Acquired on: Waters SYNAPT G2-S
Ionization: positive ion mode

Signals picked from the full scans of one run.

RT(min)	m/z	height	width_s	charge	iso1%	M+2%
13.15	1039.344	6.6e3	6	-	-	-
13.15	1097.960	6.6e3	6	-	-	-
13.15	1101.306	6.6e3	8	-	-	-
13.15	1036.959	6.4e3	7	-	-	-
13.15	982.221	6.1e3	6	-	-	-
13.15	982.276	5.7e3	6	-	-	-
13.15	982.170	5.5e3	7	-	-	-
13.15	985.486	4.5e3	6	-	-	-
13.15	936.510	4.3e3	6	-	-	-
13.15	1037.071	4.3e3	8	-	-	-
13.15	984.852	4.3e3	7	-	-	-
13.15	936.466	4.1e3	6	-	-	-
13.15	1098.009	4.0e3	7	-	-	-
13.15	985.433	3.9e3	6	-	-	-
13.15	984.797	3.6e3	7	-	-	-
13.15	936.660	3.2e3	7	-	-	-
13.15	1102.014	2.5e3	6	-	-	-
13.17	1101.662	8.3e3	7	-	-	-
13.17	1097.720	8.3e3	7	-	-	-
13.17	1097.895	8.1e3	6	-	-	-
13.17	1101.487	8.0e3	8	-	-	-
13.17	1036.903	7.7e3	7	-	-	-
13.17	1039.569	7.7e3	6	1	80	-
13.17	1097.544	7.4e3	7	-	-	-
13.17	1100.659	7.4e3	7	-	-	-
13.17	1169.138	7.3e3	7	-	-	-
13.17	1040.787	7.3e3	7	-	-	-
13.17	1040.233	7.3e3	6	-	-	-
13.17	1166.075	7.1e3	7	-	-	-
13.17	1100.484	6.9e3	8	-	-	-
13.17	1101.775	6.8e3	6	-	-	-
13.17	1097.840	6.7e3	8	-	-	-
13.17	1181.839	6.4e3	6	-	-	-
13.17	1166.390	6.4e3	7	-	-	-
13.17	1181.711	6.3e3	7	-	-	-
13.17	1100.366	6.3e3	6	-	-	-
13.17	1100.775	6.1e3	6	-	-	-
13.17	1101.833	6.0e3	6	-	-	-
13.17	1100.714	6.0e3	6	-	-	-
13.17	1166.511	5.9e3	7	-	-	-
13.17	1170.014	5.7e3	6	-	-	-
13.17	936.413	5.2e3	6	-	-	-
13.17	1100.838	4.8e3	7	-	-	-
13.17	982.379	4.6e3	7	-	-	-
13.17	1098.071	4.6e3	7	-	-	-
13.17	935.712	4.5e3	6	-	-	-
13.17	933.262	4.0e3	6	-	-	-
13.17	1101.131	3.9e3	6	-	-	-
13.17	936.560	3.6e3	12	-	-	-
13.17	933.163	3.6e3	6	-	-	-
13.17	933.212	3.4e3	6	-	-	-
13.17	933.110	3.4e3	7	-	-	-
13.17	1100.417	3.1e3	8	-	-	-
13.17	1181.891	3.1e3	9	-	-	-
13.17	936.364	3.0e3	6	-	-	-
13.17	935.758	2.8e3	8	-	-	-
13.17	933.311	2.7e3	7	-	-	-
13.17	1100.248	2.6e3	7	-	-	-
13.20	1112.605	7.7e3	7	-	-	-
13.20	1181.520	7.3e3	5	-	-	-
13.20	985.743	7.2e3	6	-	-	-
13.20	982.432	6.0e3	6	-	-	-
13.20	1036.510	4.1e3	6	-	-	-
13.22	1169.817	7.7e3	9	2	160	-
13.22	1181.765	5.8e3	8	-	-	-
13.22	1100.955	5.6e3	8	-	-	-
13.22	1040.624	3.9e3	7	-	-	-
13.22	1168.887	3.9e3	6	2	153	-
13.22	246.863	2.4e3	11	-	-	-
13.23	113.964	6.2e3	17	-	-	-
13.23	1169.010	4.7e3	7	-	-	-
13.23	141.959	3.5e3	16	-	-	-
13.25	116.975	2.7e3	15	-	-	-
13.25	144.992	1.6e3	17	-	-	-
13.25	139.988	1.1e3	6	-	-	-
13.27	244.917	7.5e2	9	-	-	-
13.30	214.918	1.2e3	16	-	-	-
13.32	115.965	6.3e2	15	-	-	-
13.32	277.893	5.0e2	11	-	-	-
13.34	137.988	1.5e3	20	-	-	-
13.34	173.984	4.0e2	30	-	-	-
13.34	142.966	3.7e2	12	-	-	-
13.37	116.951	4.0e2	38	-	-	-
13.39	247.893	5.6e2	12	-	-	-
13.39	201.887	4.7e2	12	-	-	-
13.39	275.887	4.0e2	15	-	-	-
13.41	209.939	5.9e2	29	-	-	-
13.42	159.957	1.5e3	33	-	-	-
13.42	392.815	4.9e2	18	-	-	-
13.42	102.013	3.6e2	24	-	-	-
13.44	322.889	5.1e2	9	-	-	-
13.44	117.935	3.7e2	28	-	-	-
13.47	347.818	4.3e2	14	-	-	-
13.47	158.962	3.7e2	12	-	-	-
13.56	276.884	4.8e2	13	-	-	-
13.57	195.912	5.7e2	36	-	-	-
13.57	130.967	4.0e2	29	-	-	-
13.59	115.967	4.0e2	15	-	-	-
13.59	201.888	3.5e2	9	-	-	-
13.64	112.956	4.4e2	8	-	-	-
13.81	116.976	5.5e2	7	-	-	-
14.14	127.040	4.2e2	10	-	-	-
14.36	171.150	3.9e2	7	-	-	-
